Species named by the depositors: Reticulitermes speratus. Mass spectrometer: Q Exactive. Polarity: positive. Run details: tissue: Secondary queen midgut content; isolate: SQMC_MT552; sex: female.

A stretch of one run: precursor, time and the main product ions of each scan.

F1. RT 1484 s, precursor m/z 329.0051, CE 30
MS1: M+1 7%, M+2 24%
• 90.977|0.030
• 98.985|1.000
• 159.042|0.140
• 174.993|0.087
• 176.989|0.039
• 184.969|0.166
• 226.896|0.028
• 227.016|0.036
• 264.873|0.031
• 265.877|0.025

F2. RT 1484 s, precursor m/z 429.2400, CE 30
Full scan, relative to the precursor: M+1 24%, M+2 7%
• 75.960|0.402
• 90.978|1.000
• 165.054|0.433
• 360.216|0.450
• 412.229|0.520

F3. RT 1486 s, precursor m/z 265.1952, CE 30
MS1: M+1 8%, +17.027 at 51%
• 59.050|0.117
• 78.998|0.086
• 84.961|0.809
• 90.977|0.082
• 97.008|1.000
• 102.971|0.213
• 127.073|0.775
• 128.057|0.080
• 131.916|0.055
• 135.003|0.079
• 139.056|0.273
• 139.073|0.841
• 145.018|0.210
• 149.024|0.121
• 163.028|0.586
• 181.102|0.100
• 205.076|0.183
• 225.103|0.079

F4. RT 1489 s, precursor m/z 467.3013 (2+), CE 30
• 73.029|0.115
• 80.055|0.100
• 87.045|0.164
• 89.061|1.000
• 90.064|0.039
• 91.592|0.073
• 102.068|0.140
• 107.071|0.068
• 131.071|0.062
• 133.086|0.969
• 134.090|0.057
• 146.094|0.049
• 149.118|0.093
• 155.099|0.059
• 177.112|0.299
• 199.126|0.048
• 786.526|0.040
• 786.661|0.051

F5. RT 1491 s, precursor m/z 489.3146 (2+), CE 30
• 73.029|0.105
• 80.055|0.127
• 87.045|0.169
• 89.061|1.000
• 91.594|0.147
• 102.068|0.135
• 107.071|0.048
• 124.081|0.087
• 131.071|0.078
• 133.086|0.693
• 146.094|0.060
• 149.117|0.107
• 155.099|0.047
• 177.113|0.217
• 199.125|0.058
• 221.138|0.047
• 531.898|0.046
• 764.553|0.044

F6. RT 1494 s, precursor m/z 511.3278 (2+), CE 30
• 73.029|0.123
• 80.055|0.088
• 87.045|0.188
• 89.061|0.936
• 91.594|0.328
• 102.069|0.080
• 109.102|0.084
• 131.071|0.093
• 133.086|1.000
• 149.118|0.091
• 177.112|0.315
• 199.126|0.136
• 399.597|0.084
• 408.139|0.087
• 496.737|0.089
• 625.620|0.104
• 679.626|0.110
• 905.971|0.106

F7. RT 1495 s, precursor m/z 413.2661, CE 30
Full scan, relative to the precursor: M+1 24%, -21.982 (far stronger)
• 89.899|0.283
• 90.977|0.417
• 100.889|0.263
• 194.800|0.296
• 202.999|0.311
• 251.003|0.610
• 269.014|1.000
• 311.060|0.308
• 404.812|0.353

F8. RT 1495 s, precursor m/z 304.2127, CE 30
• 69.071|0.304
• 111.117|1.000
• 112.121|0.075
• 199.170|0.065

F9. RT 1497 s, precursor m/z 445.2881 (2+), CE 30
• 69.070|0.057
• 73.029|0.089
• 80.055|0.087
• 87.045|0.158
• 89.061|1.000
• 90.977|0.058
• 91.058|0.058
• 91.595|0.103
• 102.069|0.123
• 107.071|0.095
• 124.081|0.094
• 133.086|0.955
• 149.118|0.061
• 177.113|0.315
• 199.126|0.063
• 203.129|0.071
• 221.139|0.087
• 359.030|0.077

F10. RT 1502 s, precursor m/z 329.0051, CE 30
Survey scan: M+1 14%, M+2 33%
• 98.985|1.000
• 159.042|0.127
• 174.992|0.077
• 176.990|0.064
• 184.970|0.151
• 227.017|0.063
• 264.874|0.040
• 283.889|0.025

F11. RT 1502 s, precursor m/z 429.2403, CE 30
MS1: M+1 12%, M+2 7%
• 57.426|0.146
• 58.832|0.175
• 70.214|0.159
• 70.896|0.157
• 77.122|0.177
• 77.857|0.160
• 90.977|0.275
• 91.594|1.000
• 117.445|0.172
• 120.035|0.172
• 124.645|0.163
• 148.736|0.206

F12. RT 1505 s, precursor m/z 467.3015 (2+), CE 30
• 73.029|0.070
• 80.055|0.042
• 87.045|0.172
• 89.061|1.000
• 90.063|0.070
• 91.594|0.098
• 102.068|0.121
• 107.071|0.047
• 124.081|0.081
• 131.070|0.045
• 133.086|0.783
• 134.090|0.047
• 149.117|0.101
• 155.099|0.070
• 177.113|0.283
• 283.175|0.039
• 441.739|0.038
• 766.019|0.036

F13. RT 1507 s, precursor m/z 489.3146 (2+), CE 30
• 73.029|0.117
• 87.045|0.192
• 89.061|1.000
• 91.590|0.078
• 91.596|0.073
• 102.068|0.070
• 107.071|0.066
• 117.092|0.055
• 124.081|0.111
• 131.071|0.059
• 133.086|0.692
• 134.090|0.058
• 146.094|0.056
• 149.118|0.101
• 155.100|0.100
• 177.112|0.271
• 199.125|0.066
• 545.328|0.044

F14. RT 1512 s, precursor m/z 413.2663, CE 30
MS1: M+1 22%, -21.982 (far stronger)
• 65.993|0.316
• 70.098|0.338
• 90.978|0.425
• 96.879|0.346
• 114.131|0.349
• 134.866|0.404
• 184.892|0.351
• 251.005|0.968
• 269.013|1.000
• 301.142|0.422
• 311.062|0.423
• 330.939|0.468
• 413.266|0.881

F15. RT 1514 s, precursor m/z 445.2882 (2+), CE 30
• 73.029|0.084
• 80.055|0.106
• 87.045|0.136
• 89.061|1.000
• 90.064|0.076
• 91.592|0.156
• 102.068|0.154
• 124.081|0.100
• 131.071|0.069
• 133.086|0.795
• 134.089|0.063
• 149.117|0.123
• 155.100|0.094
• 177.113|0.365
• 199.127|0.079
• 221.138|0.060
• 359.028|0.075
• 585.396|0.059

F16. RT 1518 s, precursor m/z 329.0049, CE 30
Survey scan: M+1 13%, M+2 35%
• 90.977|0.022
• 98.985|1.000
• 159.042|0.120
• 174.993|0.082
• 176.989|0.034
• 184.970|0.130
• 227.017|0.041
• 264.872|0.024
• 283.889|0.023

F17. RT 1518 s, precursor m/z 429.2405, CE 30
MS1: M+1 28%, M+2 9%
• 66.919|0.730
• 67.938|0.665
• 87.044|0.788
• 90.978|0.963
• 327.082|1.000
• 331.219|0.834
• 374.075|0.858

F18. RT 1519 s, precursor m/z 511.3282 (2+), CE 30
• 87.045|0.088
• 89.061|1.000
• 91.594|0.337
• 102.068|0.136
• 129.455|0.084
• 133.086|0.751
• 134.090|0.106
• 149.118|0.096
• 155.098|0.126
• 164.935|0.080
• 175.096|0.108
• 176.323|0.096
• 177.112|0.292
• 194.820|0.092
• 389.515|0.095
• 682.595|0.104
• 919.148|0.094
• 975.182|0.109

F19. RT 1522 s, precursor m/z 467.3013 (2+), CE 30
• 73.029|0.105
• 73.066|0.071
• 80.055|0.096
• 87.045|0.124
• 87.081|0.039
• 89.060|1.000
• 91.593|0.077
• 102.068|0.111
• 107.071|0.061
• 124.081|0.057
• 133.086|0.808
• 133.588|0.041
• 146.094|0.042
• 149.118|0.082
• 155.100|0.062
• 177.113|0.304
• 199.126|0.037
• 221.140|0.042

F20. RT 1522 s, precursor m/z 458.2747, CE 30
• 50.032|0.584
• 56.940|0.752
• 99.046|0.683
• 108.018|0.775
• 124.907|0.695
• 146.952|0.800
• 282.339|1.000

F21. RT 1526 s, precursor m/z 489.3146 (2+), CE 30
• 73.029|0.157
• 80.055|0.083
• 87.045|0.157
• 89.061|1.000
• 91.592|0.140
• 99.117|0.103
• 102.068|0.124
• 107.071|0.076
• 131.071|0.072
• 133.086|0.791
• 149.118|0.123
• 177.113|0.296
• 221.139|0.082
• 327.253|0.696
• 328.257|0.257
• 361.157|0.132
• 417.219|0.151
• 473.282|0.136

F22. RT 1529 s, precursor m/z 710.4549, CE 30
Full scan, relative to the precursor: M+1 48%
• 57.071|0.658
• 86.949|0.030
• 147.081|1.000
• 148.085|0.091
• 161.097|0.056
• 203.143|0.338
• 390.964|0.039

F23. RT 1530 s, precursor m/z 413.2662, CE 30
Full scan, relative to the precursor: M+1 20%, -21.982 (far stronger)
• 53.965|0.307
• 214.174|0.451
• 226.968|0.448
• 269.014|1.000
• 311.063|0.568

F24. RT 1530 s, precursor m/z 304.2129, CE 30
• 69.071|0.300
• 111.117|1.000
• 112.121|0.074
• 199.170|0.065

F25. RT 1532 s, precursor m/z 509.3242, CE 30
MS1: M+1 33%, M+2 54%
• 121.024|0.651
• 134.919|0.999
• 170.984|0.789
• 285.331|0.907
• 437.302|0.768
• 506.316|1.000

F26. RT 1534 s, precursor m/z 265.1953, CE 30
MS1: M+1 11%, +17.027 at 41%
• 57.071|0.067
• 59.050|0.094
• 78.998|0.094
• 84.961|1.000
• 87.045|0.071
• 97.008|0.964
• 102.971|0.149
• 115.076|0.070
• 127.073|0.782
• 135.003|0.075
• 139.055|0.344
• 139.073|0.763
• 145.018|0.216
• 149.024|0.122
• 163.028|0.638
• 181.039|0.116
• 181.102|0.112
• 205.076|0.250

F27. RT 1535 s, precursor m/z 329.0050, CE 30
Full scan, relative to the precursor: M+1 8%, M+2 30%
• 57.071|0.021
• 98.985|1.000
• 159.042|0.121
• 174.993|0.091
• 176.990|0.058
• 184.970|0.125
• 227.017|0.035
• 258.829|0.020
• 312.326|0.041

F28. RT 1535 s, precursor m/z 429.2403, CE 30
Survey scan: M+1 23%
• 53.048|0.685
• 74.977|0.775
• 90.977|1.000
• 153.164|0.676
• 257.178|0.824
• 315.916|0.946
• 343.819|0.934

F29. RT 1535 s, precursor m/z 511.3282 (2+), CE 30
• 73.029|0.065
• 87.045|0.090
• 89.061|1.000
• 91.591|0.233
• 102.068|0.099
• 124.081|0.086
• 133.086|0.736
• 134.090|0.064
• 177.113|0.201
• 183.475|0.066
• 203.587|0.068
• 280.362|0.067
• 566.555|0.081
• 723.573|0.081
• 857.348|0.084
• 917.801|0.078
• 957.435|0.069
• 1021.745|0.074

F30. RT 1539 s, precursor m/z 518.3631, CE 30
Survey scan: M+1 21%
• 55.935|0.199
• 62.030|0.068
• 72.938|0.095
• 90.948|0.112
• 105.041|0.079
• 147.983|0.122
• 181.084|0.139
• 182.155|0.154
• 199.180|0.097
• 223.049|0.177
• 336.349|0.086
• 339.198|0.312
• 357.209|1.000
• 358.212|0.119
• 375.219|0.306
• 376.222|0.124
• 399.255|0.385

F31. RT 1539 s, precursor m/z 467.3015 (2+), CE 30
• 73.029|0.081
• 80.055|0.082
• 87.045|0.154
• 89.061|1.000
• 90.064|0.049
• 91.593|0.116
• 102.068|0.109
• 117.091|0.046
• 124.081|0.069
• 133.086|0.815
• 134.090|0.049
• 146.094|0.051
• 149.117|0.080
• 149.292|0.035
• 155.100|0.042
• 175.097|0.037
• 177.113|0.280
• 283.174|0.046

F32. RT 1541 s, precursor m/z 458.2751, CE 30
• 334.136|0.974
• 399.802|1.000

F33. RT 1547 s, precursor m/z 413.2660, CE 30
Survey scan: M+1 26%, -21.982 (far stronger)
• 50.112|0.382
• 51.576|0.327
• 69.829|0.405
• 82.165|0.389
• 91.591|0.480
• 131.494|0.394
• 146.396|0.446
• 147.611|0.403
• 148.592|0.416
• 161.645|0.367
• 169.190|0.423
• 251.005|0.862
• 269.014|1.000
• 280.415|0.465

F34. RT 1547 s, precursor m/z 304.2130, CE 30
• 69.071|0.302
• 111.118|1.000
• 112.121|0.074
• 199.170|0.065

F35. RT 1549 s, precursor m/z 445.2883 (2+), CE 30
• 73.029|0.096
• 80.055|0.110
• 87.045|0.151
• 87.081|0.060
• 89.061|1.000
• 90.977|0.047
• 91.591|0.088
• 91.596|0.071
• 102.068|0.126
• 107.071|0.075
• 124.080|0.063
• 131.071|0.063
• 133.086|0.829
• 149.118|0.087
• 155.099|0.083
• 177.112|0.245
• 359.028|0.059
• 668.333|0.048

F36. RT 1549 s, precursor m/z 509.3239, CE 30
• 91.593|1.000
• 98.685|0.231
• 114.874|0.276
• 150.210|0.212
• 163.299|0.227
• 242.704|0.221
• 469.098|0.239

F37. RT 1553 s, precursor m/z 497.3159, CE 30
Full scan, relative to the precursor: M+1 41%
• 90.948|0.062
• 90.978|0.034
• 174.173|0.042
• 391.259|0.058
• 409.274|0.235
• 410.273|1.000
• 411.275|0.224
• 438.268|0.146
• 439.273|0.050
• 452.320|0.269
• 453.325|0.143

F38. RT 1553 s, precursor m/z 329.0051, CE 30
• 90.978|0.029
• 98.985|1.000
• 159.042|0.104
• 174.993|0.085
• 176.989|0.026
• 184.970|0.113
• 264.873|0.023

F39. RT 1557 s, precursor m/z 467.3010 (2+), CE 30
• 73.029|0.101
• 80.055|0.101
• 87.045|0.132
• 89.061|1.000
• 91.592|0.059
• 102.068|0.120
• 107.071|0.054
• 111.073|0.037
• 124.082|0.066
• 133.086|0.781
• 134.090|0.053
• 149.118|0.097
• 155.100|0.043
• 177.112|0.269
• 199.126|0.036
• 221.139|0.089
• 427.241|0.051
• 674.552|0.035

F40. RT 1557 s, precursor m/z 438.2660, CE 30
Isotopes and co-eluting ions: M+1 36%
• 89.061|0.159
• 90.977|0.147
• 115.156|0.128
• 326.874|0.145
• 408.258|0.212
• 410.272|1.000
• 411.274|0.232

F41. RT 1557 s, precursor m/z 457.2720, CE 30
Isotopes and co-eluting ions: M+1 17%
• 64.021|0.257
• 108.045|0.299
• 214.199|0.349
• 275.829|0.313
• 416.331|1.000

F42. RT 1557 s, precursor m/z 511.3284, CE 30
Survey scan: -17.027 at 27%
• 69.071|0.071
• 73.029|0.119
• 80.055|0.080
• 87.045|0.120
• 89.061|1.000
• 90.949|0.085
• 102.068|0.168
• 133.086|0.586
• 149.118|0.093
• 177.113|0.161
• 385.293|0.079
• 410.270|0.155
• 453.191|0.089
• 501.900|0.069

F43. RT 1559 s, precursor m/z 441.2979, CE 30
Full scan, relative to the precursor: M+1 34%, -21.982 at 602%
• 66.005|0.138
• 90.977|0.225
• 161.026|0.200
• 224.955|0.213
• 365.764|0.178
• 372.379|0.193
• 401.156|0.180
• 441.295|1.000

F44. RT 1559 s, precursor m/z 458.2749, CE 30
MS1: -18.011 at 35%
• 144.165|0.395
• 416.331|1.000

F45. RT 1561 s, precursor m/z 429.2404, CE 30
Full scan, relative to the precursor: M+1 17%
• 90.977|1.000
• 126.943|0.445
• 327.078|0.887
• 362.249|0.622

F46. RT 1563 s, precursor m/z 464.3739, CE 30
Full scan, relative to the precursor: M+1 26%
• 71.086|0.639
• 81.893|0.331
• 90.977|0.329
• 91.058|0.437
• 101.900|0.351
• 191.071|0.426
• 347.775|0.395
• 358.342|0.459
• 360.034|0.433
• 361.028|1.000
• 423.146|0.377

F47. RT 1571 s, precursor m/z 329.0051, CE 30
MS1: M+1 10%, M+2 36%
• 90.977|0.026
• 98.985|1.000
• 159.042|0.108
• 174.993|0.085
• 176.989|0.038
• 184.969|0.123
• 227.017|0.043

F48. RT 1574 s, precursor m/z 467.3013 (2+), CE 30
• 73.029|0.109
• 73.065|0.053
• 80.055|0.131
• 87.045|0.127
• 89.061|1.000
• 91.593|0.138
• 102.068|0.158
• 124.081|0.074
• 131.071|0.074
• 133.086|0.891
• 134.090|0.053
• 149.118|0.108
• 155.099|0.047
• 177.113|0.264
• 199.126|0.050
• 221.139|0.064
• 232.102|0.047
• 747.266|0.040

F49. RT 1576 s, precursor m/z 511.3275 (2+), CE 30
• 73.029|0.152
• 81.140|0.104
• 87.045|0.227
• 89.061|1.000
• 91.594|0.294
• 102.068|0.146
• 124.080|0.086
• 133.086|0.855
• 149.117|0.094
• 155.099|0.115
• 177.113|0.265
• 199.125|0.099
• 237.762|0.092
• 380.983|0.098
• 502.659|0.090
• 879.773|0.097
• 906.032|0.106
• 943.194|0.107

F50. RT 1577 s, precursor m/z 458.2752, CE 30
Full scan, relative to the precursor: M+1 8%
• 63.999|0.803
• 102.036|1.000
• 151.904|0.980

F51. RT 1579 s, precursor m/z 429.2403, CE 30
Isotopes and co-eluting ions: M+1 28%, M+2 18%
• 64.069|0.799
• 84.928|0.958
• 90.977|0.871
• 116.864|0.855
• 225.286|1.000

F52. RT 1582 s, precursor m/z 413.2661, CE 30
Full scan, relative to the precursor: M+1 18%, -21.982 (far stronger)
• 52.933|0.311
• 226.967|0.530
• 251.004|0.994
• 268.069|0.382
• 269.014|1.000
• 311.061|0.634
• 413.271|0.657

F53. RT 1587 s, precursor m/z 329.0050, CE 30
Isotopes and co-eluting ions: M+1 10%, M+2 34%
• 98.985|1.000
• 159.042|0.120
• 174.992|0.123
• 176.990|0.038
• 181.782|0.022
• 184.969|0.145
• 227.017|0.040
• 264.874|0.024

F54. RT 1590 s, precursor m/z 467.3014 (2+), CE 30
• 73.029|0.116
• 73.066|0.047
• 80.055|0.093
• 87.045|0.161
• 89.061|1.000
• 90.064|0.042
• 91.589|0.047
• 91.595|0.111
• 102.068|0.115
• 124.081|0.090
• 131.071|0.048
• 133.086|0.781
• 134.089|0.091
• 146.094|0.043
• 149.118|0.065
• 155.099|0.095
• 177.112|0.325
• 540.509|0.037

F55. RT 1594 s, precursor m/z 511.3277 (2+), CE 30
• 73.029|0.128
• 80.055|0.139
• 87.045|0.184
• 88.869|0.091
• 89.061|1.000
• 91.591|0.337
• 116.434|0.093
• 133.086|0.943
• 134.091|0.096
• 154.807|0.090
• 155.098|0.090
• 157.645|0.097
• 177.113|0.282
• 264.227|0.095
• 441.370|0.092
• 607.793|0.112
• 1012.807|0.129
• 1015.625|0.120

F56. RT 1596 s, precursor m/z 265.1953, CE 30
• 59.050|0.060
• 78.998|0.088
• 84.961|1.000
• 87.045|0.119
• 90.978|0.087
• 97.008|0.815
• 102.971|0.175
• 127.073|0.765
• 128.056|0.076
• 139.056|0.309
• 139.073|0.713
• 145.017|0.177
• 149.024|0.099
• 163.028|0.665
• 181.039|0.113
• 181.102|0.139
• 205.075|0.240
• 225.102|0.091

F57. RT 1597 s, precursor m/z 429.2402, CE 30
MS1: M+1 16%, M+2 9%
• 119.987|0.910
• 144.029|0.869
• 287.257|0.962
• 355.394|1.000

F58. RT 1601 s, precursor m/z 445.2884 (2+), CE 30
• 73.029|0.130
• 80.055|0.134
• 87.045|0.133
• 89.061|1.000
• 91.591|0.065
• 102.068|0.102
• 107.072|0.056
• 114.533|0.050
• 124.081|0.048
• 131.107|0.051
• 133.087|0.769
• 149.118|0.077
• 177.112|0.285
• 214.153|0.052
• 234.390|0.052
• 310.500|0.051
• 342.649|0.056
• 359.030|0.090

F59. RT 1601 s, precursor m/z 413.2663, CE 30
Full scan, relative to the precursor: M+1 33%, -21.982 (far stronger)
• 50.963|0.223
• 60.045|0.258
• 95.086|0.325
• 251.003|0.536
• 269.015|1.000
• 301.142|0.427
• 311.061|0.384

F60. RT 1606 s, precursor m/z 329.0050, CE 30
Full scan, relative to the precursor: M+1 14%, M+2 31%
• 90.977|0.021
• 98.985|1.000
• 116.996|0.020
• 159.042|0.106
• 174.993|0.084
• 176.989|0.044
• 184.970|0.121
• 227.017|0.052
• 318.799|0.020
